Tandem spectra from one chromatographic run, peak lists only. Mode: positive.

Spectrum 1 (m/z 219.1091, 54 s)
No.	m/z (Th)	I(rel)
1	84.9604	3
2	90.0542	8
3	115.0742	4
4	176.8855	3
5	177.0179	3
6	177.9266	4
7	214.1456	4
8	217.1049	100
9	217.2151	4
10	219.1087	60

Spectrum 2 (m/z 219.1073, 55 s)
No.	m/z (Th)	I(rel)
1	163.0026	7
2	167.0304	6
3	176.9306	7
4	201.0801	6
5	203.1841	8
6	206.0602	7
7	212.9489	7
8	217.0559	7
9	217.1027	100
10	219.1073	53

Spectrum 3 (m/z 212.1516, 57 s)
No.	m/z (Th)	I(rel)
1	89.0589	25
2	99.0126	6
3	133.0830	16
4	143.9986	6
5	170.0837	7
6	177.1087	5
7	188.9704	6
8	195.0187	9
9	195.1219	100
10	206.0401	7

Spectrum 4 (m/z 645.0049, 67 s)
No.	m/z (Th)	I(rel)
1	205.1259	52
2	206.1232	41
3	301.0266	52
4	343.1211	41
5	417.0366	32
6	452.8820	32
7	547.0746	100
8	575.2001	41
9	642.0002	49
10	645.0067	77

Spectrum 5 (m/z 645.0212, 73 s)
No.	m/z (Th)	I(rel)
1	173.0256	47
2	259.9055	35
3	339.0487	40
4	348.1476	42
5	449.8409	40
6	460.4378	60
7	491.0612	36
8	540.7828	67
9	595.9514	36
10	645.0293	100

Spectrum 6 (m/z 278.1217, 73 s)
No.	m/z (Th)	I(rel)
1	103.8661	35
2	136.0774	100
3	164.0778	25
4	188.9162	23
5	213.1307	27
6	216.8615	33
7	225.0624	34
8	259.1146	60
9	260.1224	27
10	274.0780	24

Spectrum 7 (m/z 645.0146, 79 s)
No.	m/z (Th)	I(rel)
1	83.0207	29
2	119.0874	37
3	299.0937	41
4	355.9554	22
5	602.0165	54
6	605.2009	22
7	642.0343	37
8	643.1116	24
9	643.4675	28
10	645.0141	100

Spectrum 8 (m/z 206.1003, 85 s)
No.	m/z (Th)	I(rel)
1	98.9763	7
2	117.0713	5
3	132.0841	9
4	144.0538	5
5	146.0605	23
6	170.0631	9
7	182.9773	5
8	186.9277	5
9	188.0706	100
10	189.0732	15

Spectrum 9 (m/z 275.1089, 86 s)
No.	m/z (Th)	I(rel)
1	84.0785	9
2	186.9980	7
3	201.1452	8
4	221.1277	6
5	226.9241	8
6	228.9637	6
7	229.9939	9
8	230.9274	8
9	259.1148	11
10	275.1086	100

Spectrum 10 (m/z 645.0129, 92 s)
No.	m/z (Th)	I(rel)
1	149.0535	35
2	189.0382	36
3	216.9238	33
4	345.2080	36
5	445.9840	39
6	453.9985	35
7	520.0456	39
8	557.0746	34
9	583.6849	43
10	645.0156	100

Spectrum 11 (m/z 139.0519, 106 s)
No.	m/z (Th)	I(rel)
1	80.9460	3
2	100.9931	5
3	104.0286	5
4	115.9710	5
5	116.9644	6
6	126.0221	5
7	126.0455	39
8	134.9731	5
9	135.0492	11
10	139.0517	100

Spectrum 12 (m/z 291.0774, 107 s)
No.	m/z (Th)	I(rel)
1	116.0092	6
2	163.0286	5
3	181.0390	5
4	189.0574	8
5	221.0735	12
6	223.9104	6
7	248.0245	8
8	249.0408	8
9	265.0913	8
10	289.0886	100

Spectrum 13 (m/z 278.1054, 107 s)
No.	m/z (Th)	I(rel)
1	145.0196	9
2	163.0144	5
3	163.0459	6
4	174.0190	4
5	195.1716	6
6	201.0533	7
7	219.0521	9
8	259.1112	9
9	275.1115	19
10	276.1115	100

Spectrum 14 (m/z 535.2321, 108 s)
No.	m/z (Th)	I(rel)
1	229.1134	6
2	261.1328	14
3	291.0796	6
4	297.0107	8
5	297.0364	7
6	297.0919	100
7	298.0984	23
8	299.0996	6
9	300.8847	7
10	417.1037	7

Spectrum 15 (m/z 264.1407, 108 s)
No.	m/z (Th)	I(rel)
1	98.9827	9
2	103.0382	10
3	125.0216	7
4	157.0475	11
5	176.0327	7
6	193.0673	8
7	243.1406	9
8	261.1294	15
9	262.1349	100
10	264.1420	39

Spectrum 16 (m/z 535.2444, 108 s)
No.	m/z (Th)	I(rel)
1	151.0415	7
2	233.0154	6
3	258.2742	7
4	261.1363	15
5	297.0925	100
6	325.2644	6
7	331.9595	9
8	390.0196	7
9	413.0286	13
10	480.0152	8

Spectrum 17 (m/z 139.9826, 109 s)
No.	m/z (Th)	I(rel)
1	79.0189	19
2	95.0847	22
3	98.0429	28
4	104.0269	23
5	113.0362	60
6	113.9634	15
7	126.0420	100
8	126.9733	43
9	127.0425	22
10	135.0509	84

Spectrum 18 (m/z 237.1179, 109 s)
No.	m/z (Th)	I(rel)
1	86.0979	6
2	89.0595	100
3	133.0857	60
4	139.0508	3
5	149.0631	5
6	150.0666	4
7	151.0960	10
8	170.9303	4
9	177.1118	21
10	204.9495	6

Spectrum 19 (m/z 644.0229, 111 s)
No.	m/z (Th)	I(rel)
1	153.0561	7
2	157.0502	7
3	317.0804	9
4	377.8667	8
5	466.1431	9
6	536.4189	8
7	577.0677	8
8	596.9263	10
9	640.9968	21
10	644.0157	100

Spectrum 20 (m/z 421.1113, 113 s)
No.	m/z (Th)	I(rel)
1	310.8457	10
2	325.0732	10
3	346.0335	11
4	357.2107	12
5	377.2996	9
6	379.9850	12
7	382.9752	11
8	392.1219	11
9	419.0981	13
10	421.1093	100

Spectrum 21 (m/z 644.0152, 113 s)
No.	m/z (Th)	I(rel)
1	129.0683	8
2	245.9340	9
3	254.9402	10
4	316.9238	8
5	317.0443	9
6	450.4582	10
7	569.8030	11
8	582.0189	9
9	602.0445	10
10	644.0073	100

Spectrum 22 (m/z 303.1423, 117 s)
No.	m/z (Th)	I(rel)
1	113.1171	5
2	126.1646	6
3	139.0066	6
4	163.1116	5
5	209.9967	5
6	218.1336	7
7	245.0566	6
8	263.0657	5
9	284.2268	6
10	303.1416	100

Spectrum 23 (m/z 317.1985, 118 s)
No.	m/z (Th)	I(rel)
1	87.0424	100
2	88.0488	8
3	89.0487	8
4	175.0950	83
5	176.1012	9
6	178.0415	7
7	263.1506	40
8	264.1295	6
9	282.1668	9
10	315.1552	6

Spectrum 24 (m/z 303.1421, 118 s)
No.	m/z (Th)	I(rel)
1	113.0592	9
2	169.1556	9
3	177.0922	6
4	223.1486	8
5	233.0963	10
6	263.0187	7
7	284.0892	6
8	286.9724	6
9	294.9251	6
10	303.1396	100

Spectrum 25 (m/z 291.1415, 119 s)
No.	m/z (Th)	I(rel)
1	95.0837	6
2	197.0045	9
3	202.0980	6
4	214.0929	7
5	227.2029	6
6	246.1535	6
7	259.1133	45
8	270.7706	8
9	281.1203	6
10	291.1413	100

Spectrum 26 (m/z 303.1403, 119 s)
No.	m/z (Th)	I(rel)
1	121.1021	7
2	165.1416	4
3	172.1168	5
4	191.0547	5
5	225.1698	5
6	230.9837	9
7	241.0045	5
8	255.1481	7
9	273.1342	5
10	303.1408	100

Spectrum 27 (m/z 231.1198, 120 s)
No.	m/z (Th)	I(rel)
1	101.0563	8
2	115.0893	13
3	117.0702	11
4	141.9681	8
5	143.1221	9
6	143.9781	9
7	167.0761	10
8	167.9521	8
9	187.1165	9
10	231.1184	100

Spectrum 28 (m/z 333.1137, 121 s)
No.	m/z (Th)	I(rel)
1	175.0039	7
2	181.0806	7
3	207.0409	9
4	211.0915	6
5	245.0715	10
6	289.0890	11
7	307.1072	8
8	311.9973	10
9	317.1237	9
10	333.1126	100

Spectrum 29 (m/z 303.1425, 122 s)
No.	m/z (Th)	I(rel)
1	79.0562	48
2	81.0694	56
3	121.0475	44
4	173.0639	62
5	184.0260	49
6	217.1055	100
7	237.0061	75
8	242.0648	69
9	259.1338	56
10	262.0857	52

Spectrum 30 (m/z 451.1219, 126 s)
No.	m/z (Th)	I(rel)
1	175.1506	4
2	183.8603	3
3	214.9167	4
4	243.9886	3
5	331.1688	15
6	412.0624	4
7	429.1541	4
8	449.0987	3
9	449.1560	6
10	451.1248	100

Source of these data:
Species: Homo sapiens
Acquired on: maXis
Study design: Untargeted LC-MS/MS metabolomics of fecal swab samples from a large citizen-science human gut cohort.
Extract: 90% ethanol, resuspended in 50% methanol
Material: feces
Data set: AmericanGut3K dataset
Tags: Fecal
